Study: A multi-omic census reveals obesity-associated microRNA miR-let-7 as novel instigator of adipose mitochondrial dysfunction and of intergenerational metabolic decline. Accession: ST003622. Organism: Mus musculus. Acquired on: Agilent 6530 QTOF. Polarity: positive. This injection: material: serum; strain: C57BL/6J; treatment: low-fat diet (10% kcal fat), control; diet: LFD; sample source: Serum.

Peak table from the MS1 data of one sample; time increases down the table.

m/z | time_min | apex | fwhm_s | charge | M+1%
142.952 | 1.58 | 9.7e2 | 4 | - | -
203.125 | 1.58 | 8.6e2 | 2 | - | -
174.954 | 1.58 | 1.0e3 | 10 | - | -
775.209 | 1.58 | 1.0e3 | 3 | - | -
155.045 | 1.58 | 8.2e2 | 2 | - | -
170.020 | 1.58 | 7.6e2 | 3 | - | -
243.084 | 1.59 | 2.4e3 | 3 | - | -
151.039 | 1.59 | 7.7e2 | 4 | - | -
329.029 | 1.60 | 1.3e3 | 2 | - | -
136.050 | 1.60 | 1.5e3 | 6 | - | -
449.082 | 1.60 | 1.3e3 | 3 | - | -
345.005 | 1.60 | 1.2e3 | 3 | - | -
306.155 | 1.60 | 1.1e3 | 2 | - | -
175.117 | 1.60 | 9.9e2 | 8 | - | -
379.081 | 1.60 | 9.6e2 | 2 | - | -
280.996 | 1.60 | 7.0e2 | 4 | - | -
162.529 | 1.61 | 1.7e3 | 3 | - | -
334.971 | 1.61 | 1.3e3 | 4 | 1 | 25
511.126 | 1.61 | 1.1e3 | 2 | - | -
116.106 | 1.61 | 8.5e2 | 2 | - | -
130.083 | 1.61 | 1.7e3 | 2 | - | -
325.015 | 1.61 | 1.6e3 | 3 | - | -
289.042 | 1.61 | 1.2e3 | 3 | - | -
134.079 | 1.61 | 9.9e2 | 5 | - | -
85.030 | 1.61 | 9.4e2 | 8 | - | -
366.119 | 1.61 | 7.4e2 | 3 | - | -
161.004 | 1.61 | 7.3e2 | 6 | - | -
180.100 | 1.62 | 1.6e3 | 3 | - | -
105.055 | 1.62 | 1.4e3 | 2 | - | -
103.040 | 1.62 | 1.1e3 | 8 | - | -
146.071 | 1.62 | 7.4e2 | 3 | - | -
344.134 | 1.63 | 4.2e3 | 4 | 1 | 28
178.123 | 1.63 | 9.5e2 | 21 | - | -
387.025 | 1.63 | 7.9e2 | 3 | - | -
213.054 | 1.63 | 7.4e2 | 3 | - | -
255.993 | 1.63 | 1.9e3 | 5 | - | -
242.061 | 1.63 | 1.8e3 | 3 | - | -
314.135 | 1.63 | 1.5e3 | 3 | - | -
326.121 | 1.63 | 1.1e3 | 5 | - | -
186.075 | 1.63 | 8.4e2 | 4 | - | -
234.032 | 1.63 | 7.5e2 | 2 | - | -
238.095 | 1.64 | 2.2e3 | 2 | - | -
314.132 | 1.64 | 1.4e3 | 3 | - | -
231.003 | 1.64 | 8.3e2 | 2 | - | -
240.018 | 1.64 | 7.6e2 | 5 | - | -
102.050 | 1.64 | 6.9e2 | 3 | - | -
383.095 | 1.65 | 1.9e3 | 3 | - | -
304.138 | 1.65 | 1.4e3 | 4 | - | -
307.584 | 1.65 | 8.7e2 | 2 | - | -
275.033 | 1.65 | 7.5e2 | 3 | - | -
230.160 | 1.66 | 1.1e3 | 6 | - | -
456.234 | 1.66 | 1.0e3 | 2 | - | -
169.037 | 1.66 | 1.0e3 | 2 | - | -
154.971 | 1.66 | 8.4e2 | 5 | - | -
195.998 | 1.66 | 7.6e2 | 3 | - | -
292.118 | 1.67 | 1.2e3 | 4 | - | -
202.028 | 1.67 | 9.5e2 | 3 | - | -
322.131 | 1.68 | 1.7e3 | 3 | - | -
245.161 | 1.68 | 1.3e3 | 2 | - | -
156.064 | 1.68 | 7.7e2 | 4 | - | -
228.007 | 1.68 | 6.8e2 | 2 | - | -
271.983 | 1.68 | 1.5e3 | 4 | - | -
192.123 | 1.69 | 1.7e3 | 2 | - | -
224.129 | 1.69 | 1.2e3 | 12 | - | -
273.975 | 1.69 | 6.9e2 | 2 | - | -
278.125 | 1.69 | 3.9e3 | 3 | - | -
132.079 | 1.69 | 2.6e3 | 5 | - | -
107.050 | 1.69 | 2.6e3 | 3 | - | -
233.113 | 1.69 | 2.4e3 | 3 | - | -
95.050 | 1.69 | 2.1e3 | 2 | - | -
282.007 | 1.69 | 1.9e3 | 3 | - | -
568.185 | 1.69 | 1.4e3 | 2 | 1 | 32
266.036 | 1.69 | 1.2e3 | 2 | - | -
598.143 | 1.69 | 1.2e3 | 2 | - | -
322.126 | 1.69 | 1.1e3 | 2 | - | -
160.128 | 1.69 | 8.7e2 | 5 | - | -
130.526 | 1.69 | 8.1e2 | 10 | - | -
453.049 | 1.70 | 2.6e3 | 3 | 1 | 30
77.039 | 1.70 | 2.4e3 | 3 | - | -
120.058 | 1.70 | 1.3e3 | 2 | - | -
582.175 | 1.70 | 1.2e3 | 2 | - | -
175.118 | 1.70 | 9.8e2 | 4 | - | -
401.104 | 1.70 | 9.6e2 | 2 | - | -
148.047 | 1.70 | 8.6e2 | 2 | - | -
613.159 | 1.70 | 8.1e2 | 5 | - | -
280.091 | 1.70 | 4.1e3 | 2 | - | -
226.045 | 1.70 | 2.5e3 | 4 | - | -
112.051 | 1.70 | 2.2e3 | 3 | - | -
258.108 | 1.70 | 2.1e3 | 2 | - | -
220.037 | 1.70 | 1.3e3 | 3 | - | -
163.059 | 1.70 | 8.6e2 | 6 | - | -
108.081 | 1.71 | 7.3e2 | 4 | - | -
281.087 | 1.71 | 7.1e2 | 2 | - | -
296.063 | 1.71 | 9.8e2 | 3 | - | -
120.063 | 1.72 | 9.7e2 | 3 | - | -
195.995 | 1.72 | 8.7e2 | 18 | - | -
97.969 | 1.72 | 1.6e3 | 19 | - | -
353.133 | 1.73 | 2.7e3 | 3 | 1 | 23
365.172 | 1.73 | 1.0e3 | 3 | - | -
184.985 | 1.73 | 8.3e2 | 8 | - | -
125.987 | 1.74 | 3.5e3 | 16 | - | -
102.014 | 1.74 | 3.1e3 | 16 | - | -
344.129 | 1.74 | 1.3e3 | 4 | - | -
327.078 | 1.74 | 1.3e3 | 2 | - | -
223.991 | 1.74 | 1.1e3 | 6 | - | -
336.120 | 1.74 | 1.0e3 | 2 | - | -
139.967 | 1.74 | 7.9e2 | 12 | - | -
110.011 | 1.75 | 1.2e3 | 5 | - | -
305.098 | 1.75 | 1.2e3 | 2 | - | -
210.109 | 1.75 | 7.3e2 | 2 | - | -
228.085 | 1.75 | 1.6e3 | 4 | - | -
139.963 | 1.75 | 8.9e2 | 7 | - | -
113.963 | 1.75 | 7.9e2 | 17 | - | -
186.078 | 1.75 | 7.4e2 | 5 | - | -
208.064 | 1.76 | 2.6e3 | 3 | - | -
116.976 | 1.76 | 9.9e2 | 7 | - | -
154.969 | 1.76 | 8.9e2 | 9 | - | -
148.057 | 1.76 | 7.0e2 | 3 | - | -
130.527 | 1.76 | 8.6e2 | 5 | - | -
146.072 | 1.76 | 8.4e2 | 4 | - | -
221.092 | 1.77 | 2.6e3 | 3 | - | -
194.117 | 1.77 | 2.1e3 | 5 | - | -
156.057 | 1.77 | 1.1e3 | 4 | - | -
84.960 | 1.77 | 1.0e3 | 11 | - | -
151.035 | 1.77 | 9.6e2 | 9 | - | -
144.066 | 1.77 | 9.5e2 | 6 | - | -
122.966 | 1.77 | 8.2e2 | 4 | - | -
89.507 | 1.77 | 3.1e3 | 12 | - | -
130.008 | 1.77 | 2.7e3 | 16 | - | -
158.962 | 1.77 | 2.4e3 | 10 | - | -
81.521 | 1.77 | 2.4e3 | 6 | - | -
179.991 | 1.77 | 2.0e3 | 5 | - | -
371.603 | 1.77 | 1.7e3 | 2 | - | -
167.013 | 1.77 | 1.3e3 | 10 | - | -
124.085 | 1.77 | 1.0e3 | 12 | - | -
205.126 | 1.77 | 1.0e3 | 8 | - | -
122.962 | 1.77 | 9.4e2 | 2 | - | -
130.965 | 1.77 | 7.1e2 | 11 | - | -
188.093 | 1.79 | 1.8e3 | 2 | - | -
307.080 | 1.79 | 1.0e3 | 4 | - | -
81.937 | 1.79 | 9.2e2 | 5 | - | -
147.002 | 1.79 | 7.8e2 | 2 | - | -
238.981 | 1.79 | 8.3e2 | 2 | - | -
230.024 | 1.80 | 2.0e3 | 2 | - | -
150.057 | 1.80 | 8.3e2 | 6 | - | -
169.040 | 1.80 | 7.4e2 | 3 | - | -
160.131 | 1.80 | 7.1e2 | 2 | - | -
90.504 | 1.81 | 1.4e3 | 5 | - | -
427.162 | 1.81 | 1.3e3 | 2 | - | -
271.095 | 1.81 | 1.0e3 | 3 | - | -
142.947 | 1.81 | 7.9e2 | 3 | - | -
87.176 | 1.81 | 7.4e2 | 3 | - | -
179.053 | 1.81 | 7.0e2 | 2 | - | -
174.124 | 1.81 | 3.0e3 | 3 | - | -
288.077 | 1.81 | 2.2e3 | 3 | - | -
176.070 | 1.81 | 1.5e3 | 2 | - | -
69.070 | 1.81 | 1.4e3 | 2 | - | -
414.094 | 1.81 | 1.3e3 | 3 | 1 | 34
184.981 | 1.81 | 1.0e3 | 4 | - | -
103.034 | 1.81 | 9.4e2 | 4 | - | -
104.108 | 1.81 | 9.0e2 | 5 | - | -
243.984 | 1.81 | 7.8e2 | 3 | - | -
141.016 | 1.82 | 3.8e3 | 3 | - | -
154.083 | 1.82 | 3.7e3 | 3 | 1 | 13
304.046 | 1.82 | 2.7e3 | 3 | - | -
392.112 | 1.82 | 2.1e3 | 3 | - | -
393.037 | 1.82 | 1.5e3 | 2 | - | -
435.143 | 1.82 | 1.3e3 | 3 | - | -
326.030 | 1.82 | 1.2e3 | 3 | - | -
353.089 | 1.82 | 1.1e3 | 1 | - | -
290.981 | 1.82 | 9.4e2 | 2 | - | -
175.121 | 1.82 | 9.1e2 | 4 | - | -
419.172 | 1.82 | 8.8e2 | 2 | - | -
223.989 | 1.82 | 8.8e2 | 5 | - | -
255.002 | 1.82 | 3.4e3 | 4 | - | -
119.035 | 1.82 | 2.6e3 | 4 | - | -
303.006 | 1.82 | 2.0e3 | 4 | - | -
302.046 | 1.82 | 1.1e3 | 4 | - | -
212.985 | 1.82 | 8.5e2 | 5 | - | -
337.044 | 1.82 | 8.0e2 | 5 | - | -
99.508 | 1.82 | 7.9e2 | 5 | - | -
215.982 | 1.82 | 7.9e2 | 5 | - | -
444.055 | 1.82 | 7.5e2 | 2 | - | -
428.087 | 1.82 | 7.3e2 | 4 | - | -
379.045 | 1.83 | 4.0e3 | 3 | - | -
322.108 | 1.83 | 3.2e3 | 3 | - | -
73.029 | 1.83 | 2.1e3 | 3 | - | -
259.029 | 1.83 | 1.7e3 | 3 | - | -
296.993 | 1.83 | 1.4e3 | 5 | - | -
353.016 | 1.83 | 1.3e3 | 5 | - | -
406.102 | 1.83 | 1.0e3 | 3 | - | -
312.962 | 1.83 | 9.6e2 | 5 | - | -
441.082 | 1.83 | 9.5e2 | 4 | - | -
55.018 | 1.83 | 9.2e2 | 3 | - | -
466.039 | 1.83 | 7.7e2 | 2 | - | -
230.160 | 1.83 | 7.1e2 | 3 | - | -
211.984 | 1.84 | 1.4e3 | 4 | - | -
111.014 | 1.84 | 1.0e3 | 4 | - | -
161.005 | 1.84 | 7.0e2 | 4 | - | -
198.006 | 1.85 | 2.7e3 | 6 | - | -
156.982 | 1.85 | 1.8e3 | 6 | - | -
72.938 | 1.85 | 8.1e2 | 6 | - | -
188.998 | 1.85 | 2.5e3 | 3 | - | -
76.040 | 1.85 | 1.3e3 | 3 | - | -
123.056 | 1.85 | 8.5e2 | 2 | - | -
230.026 | 1.86 | 2.4e3 | 4 | - | -
183.078 | 1.86 | 1.1e3 | 3 | - | -
238.979 | 1.86 | 1.1e3 | 3 | - | -
146.076 | 1.86 | 8.4e2 | 3 | - | -
245.161 | 1.86 | 3.3e3 | 3 | - | -
102.016 | 1.86 | 2.0e3 | 3 | - | -
104.106 | 1.86 | 9.3e2 | 9 | - | -
456.235 | 1.86 | 8.5e2 | 2 | - | -
230.153 | 1.86 | 8.2e2 | 4 | - | -
133.928 | 1.86 | 7.5e2 | 5 | - | -
158.003 | 1.87 | 4.0e3 | 3 | - | -
129.066 | 1.87 | 3.4e3 | 3 | - | -
158.963 | 1.87 | 2.0e3 | 3 | - | -
130.047 | 1.87 | 1.1e3 | 8 | - | -
171.064 | 1.87 | 7.6e2 | 5 | - | -
109.076 | 1.87 | 7.4e2 | 3 | - | -
361.138 | 1.87 | 2.9e3 | 4 | 1 | 21
90.055 | 1.87 | 2.8e3 | 3 | - | -
125.986 | 1.87 | 2.5e3 | 3 | - | -
348.140 | 1.87 | 1.6e3 | 2 | - | -
130.008 | 1.87 | 1.6e3 | 4 | - | -
151.034 | 1.87 | 8.1e2 | 3 | - | -
154.048 | 1.88 | 4.3e3 | 3 | - | -
276.144 | 1.88 | 2.8e3 | 4 | - | -
102.013 | 1.88 | 1.9e3 | 2 | - | -
178.121 | 1.88 | 1.2e3 | 8 | - | -
179.990 | 1.88 | 1.2e3 | 1 | - | -
119.089 | 1.88 | 8.2e2 | 6 | - | -
122.964 | 1.88 | 8.0e2 | 5 | - | -
116.976 | 1.88 | 7.9e2 | 3 | - | -
261.028 | 1.88 | 1.6e3 | 2 | - | -
176.029 | 1.88 | 1.4e3 | 2 | - | -
304.101 | 1.88 | 9.8e2 | 3 | - | -
292.115 | 1.88 | 7.3e2 | 3 | - | -
215.017 | 1.89 | 9.8e2 | 6 | - | -
189.009 | 1.90 | 2.1e3 | 1 | - | -
120.066 | 1.90 | 9.6e2 | 2 | - | -
251.074 | 1.90 | 7.4e2 | 2 | - | -
307.086 | 1.90 | 7.3e2 | 6 | - | -
208.067 | 1.90 | 8.4e2 | 3 | - | -
351.091 | 1.91 | 3.9e3 | 4 | - | -
113.964 | 1.91 | 3.0e3 | 5 | - | -
69.033 | 1.91 | 1.4e3 | 5 | - | -
335.120 | 1.91 | 1.1e3 | 3 | - | -
224.130 | 1.91 | 1.0e3 | 7 | - | -
43.019 | 1.91 | 3.1e3 | 3 | - | -
182.029 | 1.91 | 1.7e3 | 9 | - | -
253.064 | 1.91 | 1.7e3 | 2 | - | -
204.981 | 1.91 | 1.6e3 | 4 | - | -
366.061 | 1.91 | 1.6e3 | 3 | - | -
285.006 | 1.91 | 1.5e3 | 3 | - | -
231.074 | 1.91 | 1.4e3 | 3 | - | -
174.955 | 1.91 | 1.0e3 | 10 | - | -
134.029 | 1.91 | 9.8e2 | 3 | - | -
282.030 | 1.91 | 9.8e2 | 3 | - | -
191.050 | 1.91 | 9.5e2 | 3 | - | -
88.047 | 1.91 | 9.4e2 | 4 | - | -
142.951 | 1.91 | 8.6e2 | 3 | - | -
187.045 | 1.91 | 8.2e2 | 2 | - | -
275.048 | 1.92 | 3.3e3 | 3 | - | -
172.956 | 1.92 | 2.8e3 | 16 | - | -
269.031 | 1.92 | 2.0e3 | 3 | - | -
359.090 | 1.92 | 1.9e3 | 3 | - | -
185.042 | 1.92 | 1.1e3 | 3 | - | -
198.004 | 1.92 | 1.1e3 | 3 | - | -
124.030 | 1.92 | 1.1e3 | 3 | - | -
142.955 | 1.92 | 8.7e2 | 4 | - | -
262.015 | 1.92 | 3.9e3 | 2 | - | -
241.152 | 1.92 | 1.7e3 | 5 | - | -
263.023 | 1.92 | 1.5e3 | 2 | - | -
147.023 | 1.92 | 1.1e3 | 3 | - | -
105.012 | 1.92 | 8.5e2 | 4 | - | -
466.111 | 1.92 | 7.0e2 | 4 | - | -
69.035 | 1.93 | 1.3e3 | 4 | - | -
184.029 | 1.93 | 1.2e3 | 3 | - | -
411.029 | 1.93 | 1.2e3 | 3 | - | -
61.008 | 1.93 | 2.7e3 | 6 | - | -
189.010 | 1.93 | 2.5e3 | 1 | - | -
200.088 | 1.93 | 1.7e3 | 3 | - | -
139.965 | 1.93 | 8.4e2 | 7 | - | -
203.050 | 1.94 | 2.4e3 | 3 | - | -
188.050 | 1.94 | 1.1e3 | 5 | - | -
419.314 | 1.94 | 9.5e2 | 31 | - | -
225.003 | 1.94 | 9.2e2 | 3 | - | -
173.029 | 1.94 | 7.6e2 | 4 | - | -
175.018 | 1.95 | 2.5e3 | 6 | - | -
441.294 | 1.95 | 7.2e2 | 5 | - | -
224.999 | 1.95 | 7.1e2 | 5 | - | -
158.000 | 1.95 | 2.8e3 | 4 | - | -
158.080 | 1.95 | 1.9e3 | 1 | - | -
274.095 | 1.96 | 8.2e2 | 3 | - | -
176.066 | 1.97 | 4.1e3 | 4 | 1 | 13
232.028 | 1.97 | 2.1e3 | 5 | - | -
353.093 | 1.97 | 1.8e3 | 3 | - | -
448.210 | 1.97 | 1.5e3 | 2 | - | -
317.118 | 1.97 | 1.4e3 | 3 | - | -
440.233 | 1.97 | 1.1e3 | 3 | - | -
405.183 | 1.97 | 8.7e2 | 2 | - | -
154.084 | 1.98 | 3.8e3 | 3 | - | -
366.133 | 1.98 | 1.5e3 | 3 | - | -
418.250 | 1.98 | 1.5e3 | 2 | - | -
301.143 | 1.98 | 1.1e3 | 2 | - | -
87.176 | 1.98 | 9.9e2 | 3 | - | -
220.075 | 1.98 | 8.9e2 | 3 | - | -
221.998 | 1.98 | 8.7e2 | 3 | - | -
44.049 | 1.98 | 6.9e2 | 2 | - | -
470.193 | 1.98 | 1.0e3 | 2 | - | -
549.342 | 1.98 | 9.9e2 | 2 | - | -
363.119 | 1.98 | 8.9e2 | 2 | - | -
413.105 | 1.99 | 1.4e3 | 2 | - | -
349.111 | 1.99 | 9.8e2 | 3 | - | -
282.015 | 1.99 | 8.9e2 | 3 | - | -
216.050 | 2.00 | 1.4e3 | 2 | - | -
504.257 | 2.00 | 1.2e3 | 3 | - | -
104.109 | 2.00 | 7.8e2 | 2 | - | -
251.064 | 2.00 | 3.3e3 | 4 | - | -
151.037 | 2.00 | 8.5e2 | 8 | - | -
404.143 | 2.00 | 8.1e2 | 2 | - | -
113.035 | 2.01 | 3.9e3 | 3 | - | -
193.098 | 2.01 | 2.0e3 | 3 | - | -
276.140 | 2.01 | 6.9e2 | 3 | - | -
387.038 | 2.01 | 8.7e2 | 4 | - | -
81.033 | 2.01 | 7.2e2 | 3 | - | -
117.055 | 2.02 | 1.9e3 | 3 | - | -
99.045 | 2.02 | 1.4e3 | 7 | - | -
428.078 | 2.03 | 3.6e3 | 3 | 1 | 23
180.990 | 2.03 | 8.2e2 | 1 | - | -
84.960 | 2.03 | 7.7e2 | 8 | - | -
316.136 | 2.03 | 2.6e3 | 4 | - | -
314.132 | 2.03 | 2.0e3 | 3 | - | -
101.077 | 2.03 | 7.0e2 | 5 | - | -
174.123 | 2.04 | 1.2e3 | 3 | - | -
142.960 | 2.04 | 9.9e2 | 8 | - | -
90.508 | 2.04 | 8.7e2 | 4 | - | -
207.987 | 2.04 | 7.1e2 | 4 | - | -
131.929 | 2.04 | 1.4e3 | 22 | - | -
116.977 | 2.04 | 9.9e2 | 8 | - | -
110.010 | 2.04 | 8.7e2 | 6 | - | -
130.966 | 2.04 | 7.4e2 | 3 | - | -
223.068 | 2.05 | 2.5e3 | 2 | - | -
195.995 | 2.06 | 9.8e2 | 11 | - | -
104.105 | 2.06 | 7.6e2 | 4 | - | -
186.074 | 2.06 | 1.7e3 | 3 | - | -
116.071 | 2.06 | 7.5e2 | 4 | - | -
181.986 | 2.06 | 7.3e2 | 6 | - | -
196.097 | 2.07 | 9.8e2 | 3 | - | -
123.058 | 2.07 | 7.5e2 | 3 | - | -
216.044 | 2.08 | 1.5e3 | 2 | - | -
122.966 | 2.08 | 8.7e2 | 5 | - | -
145.049 | 2.08 | 4.0e3 | 4 | - | -
313.040 | 2.08 | 2.8e3 | 3 | 1 | 17
127.038 | 2.08 | 2.7e3 | 4 | - | -
320.051 | 2.08 | 1.8e3 | 2 | - | -
163.060 | 2.08 | 1.2e3 | 4 | - | -
188.052 | 2.08 | 1.1e3 | 2 | - | -
201.000 | 2.08 | 1.1e3 | 4 | - | -
144.063 | 2.08 | 8.8e2 | 4 | - | -
207.025 | 2.08 | 8.6e2 | 2 | - | -
121.519 | 2.08 | 7.4e2 | 2 | - | -
442.095 | 2.08 | 7.2e2 | 2 | - | -
313.043 | 2.09 | 2.4e3 | 3 | - | -
185.041 | 2.09 | 2.3e3 | 4 | - | -
329.007 | 2.09 | 2.2e3 | 4 | - | -
274.126 | 2.09 | 1.7e3 | 3 | - | -
335.026 | 2.09 | 1.7e3 | 3 | - | -
337.107 | 2.09 | 1.5e3 | 2 | - | -
445.084 | 2.09 | 1.1e3 | 2 | - | -
262.016 | 2.09 | 8.3e2 | 3 | - | -
147.112 | 2.09 | 7.4e2 | 2 | - | -
233.059 | 2.09 | 4.1e3 | 3 | - | -
149.019 | 2.09 | 2.9e3 | 3 | - | -
105.054 | 2.09 | 1.8e3 | 3 | - | -
59.052 | 2.09 | 1.8e3 | 3 | - | -
295.159 | 2.09 | 1.8e3 | 5 | - | -
247.046 | 2.09 | 1.5e3 | 2 | - | -
147.073 | 2.09 | 1.3e3 | 6 | - | -
224.999 | 2.09 | 1.1e3 | 10 | - | -
273.157 | 2.09 | 8.8e2 | 3 | - | -
245.002 | 2.09 | 8.2e2 | 3 | - | -
92.518 | 2.09 | 8.0e2 | 4 | - | -
200.000 | 2.10 | 3.5e3 | 4 | - | -
241.026 | 2.10 | 2.5e3 | 3 | - | -
113.963 | 2.10 | 1.7e3 | 5 | - | -
216.046 | 2.10 | 1.3e3 | 3 | - | -
242.033 | 2.11 | 7.9e2 | 4 | - | -
103.040 | 2.11 | 1.2e3 | 2 | - | -
188.049 | 2.11 | 8.6e2 | 2 | - | -
141.071 | 2.11 | 7.0e2 | 7 | - | -
289.068 | 2.12 | 1.9e3 | 3 | - | -
203.055 | 2.12 | 1.4e3 | 2 | - | -
153.065 | 2.12 | 4.3e3 | 3 | - | -
311.050 | 2.12 | 9.7e2 | 3 | - | -
146.071 | 2.12 | 7.7e2 | 2 | - | -
243.095 | 2.13 | 3.6e3 | 3 | - | -
116.071 | 2.13 | 1.1e3 | 7 | - | -
